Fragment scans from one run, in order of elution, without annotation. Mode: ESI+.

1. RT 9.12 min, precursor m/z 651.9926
169.1993	50
171.1019	43
203.1312	44
207.1380	63
211.0987	56
253.2828	63
331.2030	46
369.3716	61
393.2218	57
397.1970	46
411.3649	104
415.3239	42
497.3867	47
563.3871	50
621.4116	67
649.4697	116
650.4661	143
651.9918	999

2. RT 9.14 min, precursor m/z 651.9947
141.1657	57
167.1077	54
211.0958	107
227.1531	54
311.3280	51
345.2006	54
371.2422	70
389.2522	55
393.2246	104
394.2256	87
397.2027	70
411.3623	117
429.2840	69
439.3763	58
621.4189	71
649.4662	569
650.4700	245
651.9930	999

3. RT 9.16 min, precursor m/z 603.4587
133.0939	39
165.0844	38
184.8875	42
243.1184	35
294.1736	34
306.1830	34
317.1714	123
319.1886	999
320.1886	157
345.2064	103
347.2175	60
349.2317	35
413.3742	42
421.2487	39
549.4899	42
601.4438	122
601.5391	45
603.4578	303

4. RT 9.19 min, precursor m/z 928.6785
115.1116	171
117.0908	510
157.1210	99
173.1536	999
174.1575	146
175.1338	359
176.1373	99
185.1334	154
186.1219	100
231.1940	256
233.1762	279
291.2186	183
313.2042	182
427.2987	168
615.3564	105
925.6489	126
926.7014	145
928.6746	225

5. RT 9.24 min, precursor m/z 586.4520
93.0718	205
147.0454	327
149.0985	331
163.1084	268
167.1064	590
191.1053	263
197.1168	249
209.1189	726
231.1260	268
275.1251	268
283.2644	239
301.1742	999
302.1766	317
303.1921	249
305.1724	366
306.1716	351
333.2012	297
583.8881	214

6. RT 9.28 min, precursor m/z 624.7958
117.0924	226
173.1540	184
175.1342	154
211.0943	151
233.1716	129
313.2053	87
315.1572	87
387.2779	95
411.3679	104
445.3094	88
455.9918	116
540.0188	112
563.3773	122
621.4691	107
622.0319	480
622.3795	95
622.4700	732
622.9716	999

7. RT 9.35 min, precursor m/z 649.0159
117.0912	944
155.1798	295
253.2895	660
291.2117	307
311.3315	582
369.3725	999
371.2402	400
425.3201	278
429.2858	463
447.2962	486
487.3232	391
505.3363	449
563.3809	313
621.4247	570
622.4204	287
645.4742	301
646.4841	368
647.4706	735

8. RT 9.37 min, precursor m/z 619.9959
85.1010	183
89.0634	203
117.0910	238
175.1338	198
183.1729	163
211.0923	160
227.1995	636
228.2031	309
273.1659	209
305.1715	232
307.1904	999
308.1956	252
319.1886	510
320.1917	169
372.2501	183
429.2834	195
487.3205	215
617.4721	761

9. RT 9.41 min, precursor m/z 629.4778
105.0694	33
317.1730	999
318.1765	191
319.1807	35
343.1843	31
345.2054	70
347.2197	122
375.2534	42
626.5059	55
627.4624	54
629.4744	213

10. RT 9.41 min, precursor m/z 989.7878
99.0863	26
99.1200	23
147.1166	22
175.1331	30
176.1367	40
197.2284	28
249.1067	22
311.3244	23
369.3722	28
419.2332	26
609.7419	23
616.4480	25
629.4641	24
673.5020	30
985.6970	22
986.6978	65
987.7189	66
989.7865	999

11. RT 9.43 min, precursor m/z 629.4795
315.1575	44
317.1746	999
318.1789	168
319.1836	50
345.2041	56
347.2234	103
626.5067	42
627.4634	42
627.5092	35
629.4770	205

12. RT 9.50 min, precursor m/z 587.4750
124.0886	37
133.1047	34
145.1066	37
204.0759	36
259.1363	58
261.1503	167
262.1525	73
275.1671	999
276.1716	180
289.1787	35
334.2084	43
419.2612	41
474.3206	90
569.3818	37
571.4437	39
584.7456	42
585.4623	99
587.4727	283

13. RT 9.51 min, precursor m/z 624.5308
183.1039	31
211.0989	39
622.4815	999
622.9846	658

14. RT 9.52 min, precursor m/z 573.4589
227.2044	148
233.1193	999
234.1218	136
251.1300	87
252.1381	36
263.1679	40
291.1991	120
573.4575	212

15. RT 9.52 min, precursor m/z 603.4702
133.1001	90
143.0914	53
181.0792	46
233.1208	52
261.1550	48
279.1313	45
317.1778	51
319.1895	129
345.2066	49
347.1508	98
347.2256	999
348.2265	286
349.2290	93
365.2078	49
383.3279	84
601.4589	107
601.5511	58
603.4707	817

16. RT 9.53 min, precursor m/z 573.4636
113.0632	46
123.0469	49
137.0613	50
227.2065	190
233.1213	999
234.1237	308
235.1370	49
251.1320	65
252.1385	49
261.1541	78
262.1561	45
263.1689	109
264.1722	45
287.1721	58
291.2025	287
571.4146	80
571.4636	81
573.4628	486

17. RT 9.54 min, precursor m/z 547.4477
217.1254	32
263.1685	999
264.1730	148
547.4474	260

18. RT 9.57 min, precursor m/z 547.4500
121.1023	75
177.0997	69
193.0208	69
193.0922	75
263.1693	999
263.2275	75
264.1426	66
264.1738	144
277.1450	77
282.1503	66
295.1589	73
298.3673	66
311.1844	71
363.1445	71
480.2935	66
544.4233	93
545.4710	69
547.4478	248

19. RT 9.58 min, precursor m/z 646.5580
85.1037	345
97.1039	398
111.1214	285
117.0951	679
173.1580	390
175.1394	275
233.1834	316
253.2972	476
311.3392	347
317.1829	999
318.1872	386
359.2303	420
361.2453	408
369.3854	470
371.2498	306
429.3017	277
563.3976	291
621.4418	492

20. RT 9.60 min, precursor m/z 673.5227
181.0941	113
213.1214	101
227.2051	419
283.2745	177
315.1621	99
333.1782	495
334.1827	162
335.2307	99
347.2338	138
359.2335	115
361.2110	115
361.2490	333
385.2508	105
389.2412	329
390.2496	109
607.5027	113
671.5380	399
673.5230	999

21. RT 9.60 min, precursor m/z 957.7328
115.1158	999
117.0936	456
173.1602	945
231.2026	568
233.0331	250
233.1791	257
249.2149	271
283.2742	319
307.2597	195
311.2324	206
371.2538	275
539.4481	210
599.4728	206
953.6917	217
953.7352	235
954.7247	239
955.7289	550
957.7355	764

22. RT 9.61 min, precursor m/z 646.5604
111.1218	370
117.0962	652
127.1537	357
173.1595	340
233.1830	423
253.2964	687
311.3422	486
317.1840	999
318.1870	350
369.3853	579
370.3855	347
371.2536	460
373.2732	307
429.2957	438
511.4106	330
621.4417	367
643.5113	294
644.5120	337

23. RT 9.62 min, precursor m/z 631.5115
183.0762	53
217.1205	45
225.0530	46
259.1800	43
283.2723	160
284.2743	44
292.2085	44
307.2007	126
317.1850	77
319.1997	999
320.2018	140
345.2144	139
346.2135	50
347.2327	277
375.2651	49
628.4818	72
629.4941	158
631.5114	417

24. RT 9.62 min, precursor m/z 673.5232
227.2088	249
233.1210	162
235.1412	209
283.2732	151
333.1804	936
335.1985	191
359.2315	167
361.2085	170
361.2456	421
385.2487	167
386.2531	172
388.2332	146
389.2500	220
535.4434	193
670.4753	164
671.5341	421
671.5922	151
673.5243	999

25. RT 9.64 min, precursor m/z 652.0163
85.1028	13
113.1364	21
117.0968	23
156.1870	16
169.2012	23
227.2064	20
253.3019	22
311.3407	28
369.3840	24
371.2532	18
429.2971	34
489.3573	20
525.4219	14
563.3978	14
621.4421	35
622.4437	18
622.4861	15
652.0164	999

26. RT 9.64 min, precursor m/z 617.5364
85.1031	491
117.0956	579
169.2009	891
233.1827	431
253.2987	999
277.1545	451
305.1837	835
311.3399	703
369.3828	731
371.2526	655
373.2701	647
389.2643	464
429.2965	651
431.3148	464
447.3096	547
487.3410	491
563.3965	855
615.4821	416

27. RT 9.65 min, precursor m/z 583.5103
97.0719	11
97.1091	11
105.0728	11
123.0833	11
123.1230	11
137.0609	11
177.0316	12
177.1243	13
181.0873	12
193.1308	20
255.2438	28
283.2729	32
324.3448	12
375.2296	12
409.1951	11
549.4111	11
581.4969	60
583.5115	999

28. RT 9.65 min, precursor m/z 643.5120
101.1018	103
115.1158	105
117.0940	192
173.1587	103
175.1371	101
233.1860	137
235.1357	97
253.2986	141
317.1825	999
318.1870	214
357.2133	98
359.2322	131
361.2470	180
371.2491	149
429.3010	95
641.4876	118
641.5549	108
643.5121	320

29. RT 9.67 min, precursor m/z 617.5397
85.1037	390
117.0963	800
141.1707	352
169.2011	371
175.1397	481
233.1853	504
253.2995	592
305.1828	999
311.3437	747
369.3847	744
389.2642	490
429.2985	360
431.3128	393
447.3122	412
505.3594	451
563.4006	410
564.4016	357
615.4796	346

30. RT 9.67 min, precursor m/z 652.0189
111.1243	13
155.1820	12
253.2920	12
311.3418	16
315.1653	11
369.3875	29
371.2580	12
389.2678	11
429.3011	24
431.3148	14
487.3351	11
563.3944	30
565.4868	15
621.4429	26
622.4951	17
623.5013	12
623.5460	13
652.0174	999

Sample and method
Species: Homo sapiens
Mass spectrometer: maXis
Preparation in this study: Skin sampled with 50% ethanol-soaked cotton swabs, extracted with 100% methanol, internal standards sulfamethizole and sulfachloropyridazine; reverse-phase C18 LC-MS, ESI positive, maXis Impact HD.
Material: hand skin swab
Time: lab visit
Method: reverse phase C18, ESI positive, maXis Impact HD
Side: Left
Treatment: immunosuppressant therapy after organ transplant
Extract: methanol 100%
Clinical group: transplant recipients, chronic illness
Dataset: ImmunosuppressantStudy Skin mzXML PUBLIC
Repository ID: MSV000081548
